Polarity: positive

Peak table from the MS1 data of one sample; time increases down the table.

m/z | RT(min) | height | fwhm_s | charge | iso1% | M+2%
246.876 | 10.95 | 5.1e0 | 8 | - | - | -
223.065 | 10.95 | 5.1e0 | 10 | - | - | -
130.967 | 10.97 | 9.1e0 | 11 | - | - | -
128.030 | 10.97 | 6.1e0 | 23 | - | - | -
241.882 | 10.98 | 2.0e1 | 17 | - | - | -
181.924 | 10.98 | 1.5e1 | 19 | - | - | -
245.881 | 11.00 | 1.4e1 | 16 | - | - | -
112.959 | 11.02 | 1.6e1 | 36 | - | - | -
172.989 | 11.02 | 7.1e0 | 6 | - | - | -
100.076 | 11.02 | 4.1e0 | 13 | - | - | -
102.505 | 11.04 | 1.2e1 | 12 | - | - | -
295.886 | 11.04 | 9.1e0 | 10 | - | - | -
126.967 | 11.04 | 6.1e0 | 10 | - | - | -
185.991 | 11.05 | 6.1e0 | 9 | - | - | -
158.000 | 11.05 | 5.1e0 | 7 | - | - | -
125.965 | 11.07 | 2.0e1 | 27 | - | - | -
291.895 | 11.07 | 1.1e1 | 9 | - | - | -
109.511 | 11.07 | 5.1e0 | 12 | - | - | -
135.972 | 11.09 | 1.9e1 | 11 | - | - | -
119.961 | 11.09 | 1.8e1 | 7 | - | - | -
153.955 | 11.09 | 9.1e0 | 7 | - | - | -
100.286 | 11.10 | 4.1e0 | 8 | - | - | -
140.950 | 11.12 | 2.2e1 | 13 | - | - | -
128.952 | 11.12 | 1.1e1 | 9 | - | - | -
146.988 | 11.12 | 5.1e0 | 8 | - | - | -
306.892 | 11.14 | 1.0e1 | 8 | - | - | -
155.972 | 11.14 | 7.1e0 | 6 | - | - | -
178.993 | 11.15 | 1.0e1 | 7 | - | - | -
106.905 | 11.15 | 5.2e0 | 12 | - | - | -
146.959 | 11.15 | 5.1e0 | 10 | - | - | -
100.469 | 11.17 | 1.2e1 | 7 | - | - | -
144.985 | 11.17 | 7.9e0 | 10 | - | - | -
108.908 | 11.17 | 5.1e0 | 7 | - | - | -
211.428 | 11.17 | 4.1e0 | 8 | - | - | -
109.969 | 11.19 | 1.0e1 | 24 | - | - | -
102.959 | 11.19 | 6.1e0 | 7 | - | - | -
179.072 | 11.21 | 9.3e0 | 5 | - | - | -
103.967 | 11.21 | 9.1e0 | 12 | - | - | -
391.281 | 11.22 | 1.1e1 | 19 | - | - | -
158.004 | 11.22 | 9.1e0 | 9 | - | - | -
202.422 | 11.22 | 6.1e0 | 11 | - | - | -
149.025 | 11.26 | 1.2e1 | 12 | - | - | -
284.911 | 11.26 | 7.1e0 | 9 | - | - | -
102.011 | 11.26 | 5.1e0 | 16 | - | - | -
142.992 | 11.27 | 2.1e1 | 10 | - | - | -
187.927 | 11.27 | 2.1e1 | 37 | - | - | -
291.887 | 11.27 | 1.2e1 | 9 | - | - | -
153.126 | 11.27 | 1.0e1 | 17 | - | - | -
178.988 | 11.27 | 9.6e0 | 14 | - | - | -
189.925 | 11.27 | 7.1e0 | 10 | - | - | -
109.514 | 11.27 | 6.1e0 | 8 | - | - | -
332.118 | 11.27 | 3.0e0 | 9 | - | - | -
108.959 | 11.29 | 1.0e1 | 27 | - | - | -
293.889 | 11.29 | 9.1e0 | 7 | - | - | -
128.954 | 11.29 | 8.2e0 | 8 | - | - | -
279.183 | 11.31 | 9.1e0 | 7 | - | - | -
137.965 | 11.32 | 2.2e1 | 18 | - | - | -
154.969 | 11.32 | 1.7e1 | 15 | - | - | -
119.958 | 11.32 | 1.3e1 | 8 | - | - | -
100.131 | 11.32 | 6.6e0 | 7 | - | - | -
140.952 | 11.34 | 1.8e1 | 6 | - | - | -
153.960 | 11.34 | 1.4e1 | 17 | - | - | -
410.791 | 11.34 | 5.1e0 | 6 | - | - | -
185.987 | 11.36 | 7.1e0 | 12 | - | - | -
100.357 | 11.36 | 6.1e0 | 8 | - | - | -
135.968 | 11.38 | 1.4e1 | 8 | - | - | -
124.959 | 11.38 | 1.1e1 | 16 | - | - | -
267.901 | 11.39 | 1.1e1 | 10 | - | - | -
161.973 | 11.39 | 8.1e0 | 5 | - | - | -
149.931 | 11.41 | 1.6e1 | 4 | - | - | -
245.880 | 11.41 | 1.5e1 | 17 | - | - | -
391.279 | 11.41 | 1.1e1 | 8 | - | - | -
248.863 | 11.41 | 1.0e1 | 6 | - | - | -
128.949 | 11.41 | 7.1e0 | 11 | - | - | -
111.519 | 11.43 | 2.4e1 | 6 | - | - | -
290.888 | 11.43 | 3.0e0 | 7 | - | - | -
185.922 | 11.44 | 1.3e1 | 10 | - | - | -
109.969 | 11.44 | 6.1e0 | 8 | - | - | -
241.881 | 11.46 | 2.0e1 | 21 | - | - | -
158.004 | 11.46 | 7.7e0 | 10 | - | - | -
102.506 | 11.48 | 1.4e1 | 44 | - | - | -
103.963 | 11.48 | 1.1e1 | 12 | - | - | -
176.957 | 11.48 | 4.1e0 | 8 | - | - | -
124.959 | 11.49 | 6.1e0 | 12 | - | - | -
101.075 | 11.51 | 1.8e1 | 13 | - | - | -
284.916 | 11.51 | 9.4e0 | 7 | - | - | -
142.990 | 11.53 | 2.5e1 | 45 | - | - | -
182.960 | 11.53 | 2.2e1 | 14 | - | - | -
125.964 | 11.53 | 1.3e1 | 15 | - | - | -
185.926 | 11.53 | 1.2e1 | 6 | - | - | -
128.031 | 11.53 | 1.2e1 | 10 | - | - | -
116.972 | 11.53 | 9.2e0 | 9 | - | - | -
100.265 | 11.53 | 4.1e0 | 11 | - | - | -
108.903 | 11.53 | 3.0e0 | 4 | - | - | -
245.884 | 11.55 | 2.2e1 | 10 | - | - | -
267.894 | 11.56 | 1.2e1 | 7 | - | - | -
128.953 | 11.56 | 9.1e0 | 13 | - | - | -
161.972 | 11.56 | 4.1e0 | 8 | - | - | -
153.956 | 11.60 | 1.3e1 | 9 | - | - | -
100.095 | 11.60 | 5.1e0 | 14 | - | - | -
118.959 | 11.60 | 5.1e0 | 6 | - | - | -
293.880 | 11.63 | 9.1e0 | 11 | - | - | -
258.882 | 11.63 | 8.1e0 | 11 | - | - | -
112.962 | 11.65 | 1.1e1 | 9 | - | - | -
100.957 | 11.66 | 2.1e1 | 5 | - | - | -
284.911 | 11.68 | 9.1e0 | 8 | - | - | -
112.519 | 11.72 | 1.5e1 | 3 | - | - | -
108.515 | 11.72 | 1.0e1 | 13 | - | - | -
153.128 | 11.72 | 7.1e0 | 9 | - | - | -
391.288 | 11.73 | 1.1e1 | 7 | - | - | -
109.971 | 11.73 | 7.1e0 | 11 | - | - | -
189.926 | 11.75 | 8.1e0 | 8 | - | - | -
137.964 | 11.77 | 2.4e1 | 32 | - | - | -
185.921 | 11.77 | 1.2e1 | 13 | - | - | -
223.984 | 11.78 | 1.4e1 | 17 | - | - | -
250.865 | 11.78 | 1.1e1 | 9 | - | - | -
181.921 | 11.78 | 9.1e0 | 9 | - | - | -
102.010 | 11.78 | 6.1e0 | 8 | - | - | -
156.990 | 11.80 | 1.4e1 | 15 | - | - | -
174.959 | 11.80 | 8.1e0 | 15 | - | - | -
617.455 | 11.80 | 5.1e0 | 6 | - | - | -
291.888 | 11.82 | 1.4e1 | 32 | - | - | -
184.923 | 11.82 | 1.1e1 | 8 | - | - | -
109.963 | 11.82 | 6.1e0 | 6 | - | - | -
154.965 | 11.83 | 2.4e1 | 15 | - | - | -
116.967 | 11.83 | 1.1e1 | 15 | - | - | -
181.928 | 11.83 | 1.1e1 | 11 | - | - | -
125.970 | 11.83 | 1.0e1 | 7 | - | - | -
100.405 | 11.85 | 7.3e0 | 8 | - | - | -
111.519 | 11.87 | 1.2e1 | 4 | - | - | -
112.963 | 11.87 | 8.3e0 | 6 | - | - | -
102.004 | 11.87 | 4.1e0 | 9 | - | - | -
100.961 | 11.89 | 2.1e1 | 12 | - | - | -
616.459 | 11.89 | 1.6e1 | 8 | - | - | -
528.407 | 11.90 | 2.5e1 | 6 | - | - | -
124.964 | 11.90 | 8.1e0 | 4 | - | - | -
297.083 | 11.90 | 8.1e0 | 7 | - | - | -
260.886 | 11.90 | 3.0e0 | 8 | - | - | -
572.437 | 11.92 | 2.5e1 | 8 | - | - | -
119.958 | 11.92 | 1.3e1 | 16 | - | - | -
179.067 | 11.92 | 7.1e0 | 14 | - | - | -
125.966 | 11.94 | 1.2e1 | 14 | - | - | -
183.929 | 11.94 | 1.0e1 | 16 | - | - | -
248.861 | 11.94 | 8.0e0 | 8 | - | - | -
468.379 | 11.94 | 7.1e0 | 10 | - | - | -
247.878 | 11.94 | 6.1e0 | 13 | - | - | -
103.961 | 11.94 | 6.1e0 | 8 | - | - | -
286.900 | 11.94 | 5.7e0 | 6 | - | - | -
252.859 | 11.95 | 1.8e1 | 6 | - | - | -
156.984 | 11.95 | 5.4e0 | 8 | - | - | -
102.086 | 11.95 | 4.1e0 | 9 | - | - | -
140.952 | 11.97 | 2.3e1 | 10 | - | - | -
391.273 | 11.97 | 1.2e1 | 9 | - | - | -
308.893 | 11.97 | 6.1e0 | 7 | - | - | -
440.351 | 11.99 | 2.1e1 | 8 | 1 | 43 | -
366.320 | 11.99 | 8.1e0 | 7 | - | - | -
133.932 | 11.99 | 6.1e0 | 10 | - | - | -
121.958 | 11.99 | 5.1e0 | 12 | - | - | -
118.966 | 12.00 | 8.6e0 | 6 | - | - | -
103.964 | 12.00 | 7.1e0 | 20 | - | - | -
146.960 | 12.00 | 5.1e0 | 8 | - | - | -
147.939 | 12.02 | 1.8e1 | 8 | - | - | -
139.985 | 12.04 | 2.5e1 | 5 | - | - | -
161.965 | 12.04 | 6.1e0 | 7 | - | - | -
155.967 | 12.04 | 4.1e0 | 7 | - | - | -
282.278 | 12.06 | 1.2e1 | 8 | - | - | -
252.853 | 12.06 | 1.0e1 | 13 | - | - | -
211.431 | 12.06 | 7.1e0 | 11 | - | - | -
149.021 | 12.07 | 7.1e0 | 18 | - | - | -
352.308 | 12.09 | 5.1e0 | 11 | - | - | -
255.224 | 12.09 | 4.1e0 | 8 | - | - | -
114.962 | 12.11 | 1.8e1 | 9 | - | - | -
181.921 | 12.11 | 9.1e0 | 11 | - | - | -
110.973 | 12.11 | 8.1e0 | 13 | - | - | -
102.128 | 12.11 | 5.1e0 | 10 | - | - | -
154.969 | 12.12 | 1.6e1 | 13 | - | - | -
111.521 | 12.12 | 1.5e1 | 6 | - | - | -
250.864 | 12.12 | 1.3e1 | 6 | - | - | -
391.284 | 12.12 | 1.1e1 | 16 | - | - | -
297.079 | 12.12 | 9.1e0 | 8 | - | - | -
172.986 | 12.14 | 4.1e0 | 10 | - | - | -
137.963 | 12.16 | 1.8e1 | 19 | - | - | -
241.882 | 12.17 | 1.9e1 | 29 | - | - | -
586.463 | 12.19 | 5.1e0 | 13 | - | - | -
100.816 | 12.19 | 3.3e0 | 6 | - | - | -
119.955 | 12.21 | 2.1e1 | 8 | - | - | -
100.963 | 12.21 | 1.6e1 | 7 | - | - | -
153.128 | 12.21 | 1.1e1 | 15 | - | - | -
154.965 | 12.24 | 1.7e1 | 15 | - | - | -
108.515 | 12.24 | 1.3e1 | 31 | - | - | -
116.963 | 12.24 | 9.1e0 | 9 | - | - | -
396.332 | 12.24 | 8.1e0 | 10 | - | - | -
187.924 | 12.26 | 1.7e1 | 7 | - | - | -
153.961 | 12.26 | 1.2e1 | 10 | - | - | -
252.857 | 12.26 | 9.6e0 | 15 | - | - | -
124.965 | 12.26 | 8.1e0 | 13 | - | - | -
135.930 | 12.26 | 6.1e0 | 9 | - | - | -
147.933 | 12.28 | 8.3e0 | 8 | - | - | -
135.970 | 12.29 | 1.8e1 | 13 | - | - | -
291.888 | 12.31 | 2.6e1 | 8 | - | - | -
223.990 | 12.31 | 1.1e1 | 14 | - | - | -
484.386 | 12.31 | 1.0e1 | 10 | - | - | -
181.925 | 12.31 | 8.1e0 | 7 | - | - | -
295.893 | 12.31 | 7.1e0 | 8 | - | - | -
250.867 | 12.34 | 1.7e1 | 20 | - | - | -
484.367 | 12.34 | 5.1e0 | 11 | - | - | -
111.517 | 12.36 | 8.3e0 | 6 | - | - | -
137.967 | 12.38 | 2.2e1 | 10 | - | - | -
284.902 | 12.38 | 1.1e1 | 9 | - | - | -
156.987 | 12.38 | 1.0e1 | 7 | - | - | -
313.894 | 12.38 | 1.0e1 | 9 | - | - | -
211.423 | 12.38 | 8.1e0 | 9 | - | - | -
172.986 | 12.40 | 8.6e0 | 14 | - | - | -
118.961 | 12.41 | 9.1e0 | 7 | - | - | -
108.963 | 12.41 | 7.1e0 | 12 | - | - | -
247.881 | 12.41 | 7.1e0 | 8 | - | - | -
244.886 | 12.41 | 7.1e0 | 8 | - | - | -
100.958 | 12.43 | 1.8e1 | 16 | - | - | -
391.288 | 12.45 | 9.6e0 | 8 | - | - | -
102.092 | 12.45 | 8.2e0 | 8 | - | - | -
142.992 | 12.48 | 2.5e1 | 21 | - | - | -
297.079 | 12.48 | 1.5e1 | 14 | - | - | -
183.921 | 12.48 | 8.1e0 | 12 | - | - | -
381.080 | 12.50 | 1.8e1 | 6 | - | - | -
153.960 | 12.50 | 8.1e0 | 6 | - | - | -
114.956 | 12.51 | 1.7e1 | 16 | - | - | -
245.884 | 12.51 | 1.5e1 | 8 | - | - | -
112.516 | 12.51 | 1.3e1 | 7 | - | - | -
223.988 | 12.51 | 1.3e1 | 8 | - | - | -
295.888 | 12.51 | 1.1e1 | 8 | - | - | -
113.012 | 12.51 | 1.1e1 | 10 | - | - | -
102.009 | 12.51 | 5.1e0 | 8 | - | - | -
179.068 | 12.51 | 5.1e0 | 10 | - | - | -
285.166 | 12.51 | 3.0e0 | 5 | - | - | -
121.957 | 12.53 | 7.1e0 | 5 | - | - | -
108.904 | 12.53 | 5.1e0 | 7 | - | - | -
108.517 | 12.55 | 1.2e1 | 10 | - | - | -
283.262 | 12.55 | 1.0e1 | 6 | - | - | -
156.993 | 12.55 | 9.4e0 | 9 | - | - | -
102.952 | 12.55 | 6.4e0 | 6 | - | - | -
392.278 | 12.55 | 5.1e0 | 10 | - | - | -
205.085 | 12.57 | 2.4e1 | 11 | - | - | -
301.148 | 12.57 | 7.1e0 | 7 | - | - | -
109.513 | 12.57 | 6.1e0 | 17 | - | - | -
170.101 | 12.58 | 3.0e0 | 8 | - | - | -
128.033 | 12.60 | 6.1e0 | 12 | - | - | -
215.893 | 12.60 | 4.1e0 | 6 | - | - | -
272.867 | 12.62 | 3.0e0 | 8 | - | - | -
116.968 | 12.63 | 1.5e1 | 10 | - | - | -
184.927 | 12.63 | 1.4e1 | 11 | - | - | -
146.982 | 12.63 | 4.1e0 | 11 | - | - | -
484.382 | 12.67 | 7.1e0 | 6 | - | - | -
245.879 | 12.68 | 1.7e1 | 13 | - | - | -
187.924 | 12.68 | 1.4e1 | 45 | - | - | -
103.960 | 12.68 | 1.1e1 | 17 | - | - | -
126.962 | 12.68 | 5.1e0 | 6 | - | - | -
250.863 | 12.72 | 1.8e1 | 14 | - | - | -
103.963 | 12.72 | 1.2e1 | 8 | - | - | -
183.961 | 12.72 | 1.1e1 | 21 | - | - | -
102.504 | 12.72 | 1.0e1 | 10 | - | - | -
283.257 | 12.72 | 6.1e0 | 6 | - | - | -
392.292 | 12.72 | 3.0e0 | 8 | - | - | -
108.904 | 12.74 | 4.3e0 | 9 | - | - | -
281.051 | 12.77 | 7.1e0 | 8 | - | - | -
161.968 | 12.77 | 7.1e0 | 12 | - | - | -
189.930 | 12.79 | 8.1e0 | 15 | - | - | -
241.880 | 12.80 | 1.2e1 | 14 | - | - | -
252.862 | 12.80 | 1.2e1 | 27 | - | - | -
108.513 | 12.80 | 7.1e0 | 8 | - | - | -
341.869 | 12.80 | 5.3e0 | 7 | - | - | -
184.918 | 12.82 | 8.1e0 | 8 | - | - | -
135.969 | 12.85 | 1.7e1 | 8 | - | - | -
114.957 | 12.85 | 1.4e1 | 15 | - | - | -
137.967 | 12.85 | 1.3e1 | 9 | - | - | -
102.092 | 12.85 | 8.9e0 | 5 | - | - | -
267.894 | 12.85 | 5.1e0 | 5 | - | - | -
199.175 | 12.85 | 4.4e0 | 7 | - | - | -
158.966 | 12.87 | 1.2e1 | 9 | - | - | -
128.032 | 12.87 | 1.0e1 | 15 | - | - | -
100.605 | 12.87 | 6.1e0 | 8 | - | - | -
297.092 | 12.91 | 1.1e1 | 9 | - | - | -
223.063 | 12.91 | 6.1e0 | 7 | - | - | -
295.890 | 12.92 | 1.1e1 | 12 | - | - | -
180.976 | 12.92 | 4.1e0 | 10 | - | - | -
158.961 | 12.94 | 2.0e1 | 33 | - | - | -
135.973 | 12.94 | 1.7e1 | 5 | - | - | -
250.868 | 12.94 | 1.7e1 | 7 | - | - | -
119.957 | 12.94 | 1.2e1 | 34 | - | - | -
181.929 | 12.94 | 6.1e0 | 11 | - | - | -
100.960 | 12.96 | 1.8e1 | 14 | - | - | -
147.955 | 12.96 | 1.2e1 | 4 | - | - | -
118.959 | 12.96 | 8.1e0 | 5 | - | - | -
149.938 | 12.97 | 1.2e1 | 8 | - | - | -
391.285 | 12.97 | 1.2e1 | 16 | - | - | -
102.007 | 12.97 | 1.2e1 | 3 | - | - | -
678.465 | 12.97 | 6.1e0 | 8 | - | - | -
112.516 | 12.99 | 8.1e0 | 7 | - | - | -
512.405 | 12.99 | 4.1e0 | 10 | - | - | -
396.334 | 13.04 | 4.1e0 | 9 | - | - | -
153.126 | 13.06 | 9.1e0 | 6 | - | - | -
135.926 | 13.06 | 4.1e0 | 9 | - | - | -
338.342 | 13.09 | 8.1e0 | 7 | - | - | -
111.520 | 13.11 | 2.6e1 | 6 | - | - | -
102.506 | 13.11 | 1.7e1 | 7 | - | - | -
250.868 | 13.11 | 1.2e1 | 11 | - | - | -
108.515 | 13.11 | 1.1e1 | 18 | - | - | -
113.014 | 13.13 | 1.7e1 | 5 | - | - | -
144.984 | 13.13 | 1.5e1 | 9 | - | - | -
244.899 | 13.13 | 5.1e0 | 5 | - | - | -
100.961 | 13.18 | 1.5e1 | 4 | - | - | -
156.990 | 13.18 | 1.4e1 | 7 | - | - | -
252.859 | 13.18 | 9.1e0 | 7 | - | - | -
263.889 | 13.18 | 8.1e0 | 5 | - | - | -
247.879 | 13.18 | 4.1e0 | 11 | - | - | -
100.415 | 13.20 | 5.8e0 | 10 | - | - | -
250.860 | 13.21 | 1.6e1 | 7 | - | - | -
298.074 | 13.21 | 5.1e0 | 8 | - | - | -
112.959 | 13.23 | 8.1e0 | 5 | - | - | -
144.962 | 13.25 | 1.4e1 | 7 | - | - | -
614.476 | 13.25 | 9.1e0 | 5 | - | - | -
185.982 | 13.25 | 8.1e0 | 8 | - | - | -
634.443 | 13.25 | 4.1e0 | 11 | - | - | -
186.978 | 13.26 | 2.5e1 | 6 | - | - | -
112.515 | 13.26 | 1.1e1 | 11 | - | - | -
101.096 | 13.26 | 5.1e0 | 8 | - | - | -
100.779 | 13.26 | 4.1e0 | 8 | - | - | -
106.517 | 13.26 | 4.1e0 | 13 | - | - | -
137.963 | 13.30 | 1.3e1 | 20 | - | - | -
293.881 | 13.30 | 1.1e1 | 9 | - | - | -
528.405 | 13.31 | 9.1e0 | 6 | - | - | -
678.505 | 13.31 | 3.0e0 | 8 | - | - | -
239.894 | 13.31 | 3.0e0 | 9 | - | - | -
291.890 | 13.33 | 1.8e1 | 10 | - | - | -
113.014 | 13.33 | 1.2e1 | 15 | - | - | -
149.940 | 13.33 | 1.1e1 | 8 | - | - | -
281.050 | 13.33 | 8.1e0 | 7 | - | - | -
291.883 | 13.35 | 1.2e1 | 8 | - | - | -
116.968 | 13.35 | 1.0e1 | 19 | - | - | -
142.993 | 13.37 | 2.0e1 | 7 | - | - | -
223.987 | 13.37 | 1.5e1 | 11 | - | - | -
250.864 | 13.37 | 1.4e1 | 8 | - | - | -
172.992 | 13.37 | 8.1e0 | 10 | - | - | -
128.951 | 13.37 | 4.1e0 | 11 | - | - | -
161.967 | 13.38 | 8.9e0 | 11 | - | - | -
245.880 | 13.40 | 1.8e1 | 14 | - | - | -
108.516 | 13.40 | 1.3e1 | 24 | - | - | -
111.518 | 13.40 | 1.1e1 | 7 | - | - | -
746.553 | 13.40 | 1.0e1 | 14 | - | - | -
124.962 | 13.40 | 9.1e0 | 9 | - | - | -
111.116 | 13.42 | 8.1e0 | 5 | - | - | -
102.007 | 13.42 | 5.1e0 | 15 | - | - | -
410.352 | 13.42 | 3.0e0 | 4 | - | - | -
242.885 | 13.42 | 3.0e0 | 9 | - | - | -
293.889 | 13.43 | 1.3e1 | 4 | - | - | -
281.053 | 13.43 | 9.1e0 | 8 | - | - | -
183.970 | 13.43 | 7.1e0 | 7 | - | - | -
100.958 | 13.45 | 1.6e1 | 32 | - | - | -
101.101 | 13.45 | 6.1e0 | 7 | - | - | -
112.970 | 13.45 | 3.0e0 | 11 | - | - | -
184.929 | 13.47 | 1.2e1 | 9 | - | - | -
156.996 | 13.47 | 1.0e1 | 10 | - | - | -
746.562 | 13.50 | 2.2e1 | 4 | - | - | -
142.989 | 13.50 | 2.0e1 | 17 | - | - | -
135.966 | 13.50 | 1.6e1 | 10 | - | - | -
659.497 | 13.50 | 7.1e0 | 8 | - | - | -
153.958 | 13.52 | 9.1e0 | 9 | - | - | -
144.966 | 13.52 | 9.1e0 | 7 | - | - | -
174.956 | 13.52 | 7.7e0 | 9 | - | - | -
128.029 | 13.54 | 7.1e0 | 10 | - | - | -
176.960 | 13.54 | 5.1e0 | 5 | - | - | -
295.890 | 13.55 | 7.1e0 | 8 | - | - | -
118.960 | 13.55 | 6.1e0 | 6 | - | - | -
156.989 | 13.57 | 1.1e1 | 10 | - | - | -
100.459 | 13.57 | 3.0e0 | 7 | - | - | -
245.882 | 13.59 | 1.8e1 | 10 | - | - | -
282.283 | 13.59 | 1.3e1 | 8 | - | - | -
252.857 | 13.59 | 1.3e1 | 11 | - | - | -
267.262 | 13.59 | 9.1e0 | 8 | - | - | -
297.085 | 13.60 | 1.5e1 | 12 | - | - | -
482.821 | 13.60 | 8.1e0 | 11 | - | - | -
391.287 | 13.62 | 1.1e1 | 14 | - | - | -
715.194 | 13.62 | 4.1e0 | 9 | - | - | -
102.505 | 13.64 | 1.6e1 | 4 | - | - | -
250.858 | 13.64 | 1.3e1 | 6 | - | - | -
291.890 | 13.64 | 1.3e1 | 8 | - | - | -
102.127 | 13.64 | 7.4e0 | 7 | - | - | -
790.588 | 13.65 | 2.6e1 | 23 | - | - | -
834.605 | 13.65 | 1.3e1 | 8 | - | - | -
556.441 | 13.65 | 1.1e1 | 10 | - | - | -
313.905 | 13.65 | 8.1e0 | 10 | - | - | -
112.961 | 13.65 | 7.1e0 | 14 | - | - | -
144.989 | 13.65 | 7.1e0 | 11 | - | - | -
100.289 | 13.65 | 5.1e0 | 8 | - | - | -
149.936 | 13.67 | 2.0e1 | 7 | - | - | -
179.070 | 13.67 | 8.1e0 | 7 | - | - | -
185.993 | 13.67 | 8.1e0 | 9 | - | - | -
102.087 | 13.67 | 7.1e0 | 13 | - | - | -
286.907 | 13.67 | 7.1e0 | 18 | - | - | -
281.053 | 13.69 | 6.1e0 | 6 | - | - | -
116.967 | 13.69 | 6.1e0 | 7 | - | - | -
